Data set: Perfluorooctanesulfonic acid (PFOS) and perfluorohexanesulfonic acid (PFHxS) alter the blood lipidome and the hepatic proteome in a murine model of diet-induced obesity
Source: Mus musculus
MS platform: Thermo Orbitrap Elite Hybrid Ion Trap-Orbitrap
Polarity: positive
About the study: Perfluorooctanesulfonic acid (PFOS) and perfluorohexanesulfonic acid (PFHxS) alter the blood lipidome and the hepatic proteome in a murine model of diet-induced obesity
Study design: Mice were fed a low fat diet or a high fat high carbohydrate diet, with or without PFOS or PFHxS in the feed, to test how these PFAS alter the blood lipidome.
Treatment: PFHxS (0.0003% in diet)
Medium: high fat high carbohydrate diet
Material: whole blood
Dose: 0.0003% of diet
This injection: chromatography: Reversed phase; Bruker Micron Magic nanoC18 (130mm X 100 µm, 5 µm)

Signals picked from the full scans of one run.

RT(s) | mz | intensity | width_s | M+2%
3008 | 534.969 | 2.9e4 | 59 | -
3008 | 801.180 | 2.8e4 | 47 | -
3008 | 491.036 | 2.7e4 | 43 | -
3008 | 697.058 | 2.6e4 | 55 | -
3008 | 375.077 | 2.5e4 | 47 | -
3008 | 803.157 | 2.4e4 | 23 | -
3008 | 1096.256 | 2.4e4 | 34 | -
3008 | 475.040 | 2.1e4 | 84 | -
3008 | 656.121 | 2.0e4 | 47 | -
3008 | 549.058 | 1.9e4 | 55 | -
3008 | 391.109 | 1.9e4 | 31 | -
3008 | 397.117 | 1.8e4 | 138 | -
3008 | 488.082 | 1.7e4 | 31 | -
3008 | 442.011 | 1.7e4 | 55 | -
3008 | 354.347 | 1.6e4 | 31 | -
3008 | 949.197 | 1.6e4 | 51 | -
3008 | 620.133 | 1.6e4 | 39 | -
3008 | 414.057 | 1.5e4 | 39 | -
3008 | 471.136 | 1.4e4 | 75 | -
3008 | 714.108 | 1.4e4 | 43 | -
3008 | 383.331 | 1.4e4 | 87 | -
3011 | 352.340 | 8.4e5 | 47 | -
3011 | 419.031 | 6.8e4 | 43 | -
3011 | 354.337 | 2.0e4 | 55 | -
3011 | 363.022 | 1.8e4 | 43 | -
3011 | 358.049 | 1.7e4 | 47 | -
3011 | 490.092 | 1.6e4 | 43 | -
3011 | 434.046 | 1.5e4 | 27 | -
3019 | 449.096 | 2.1e4 | 47 | -
3019 | 400.005 | 1.7e4 | 55 | -
3019 | 1061.229 | 1.6e4 | 38 | -
3023 | 781.187 | 1.7e7 | 38 | 61
3023 | 610.184 | 9.9e6 | 47 | 40
3023 | 741.195 | 8.9e6 | 38 | 58
3023 | 467.102 | 3.2e6 | 67 | -
3023 | 519.138 | 2.5e6 | 38 | 19
3023 | 616.139 | 7.6e5 | 47 | -
3023 | 929.223 | 5.2e5 | 42 | 64
3023 | 531.407 | 2.3e5 | 51 | -
3023 | 1151.279 | 1.3e5 | 38 | 96
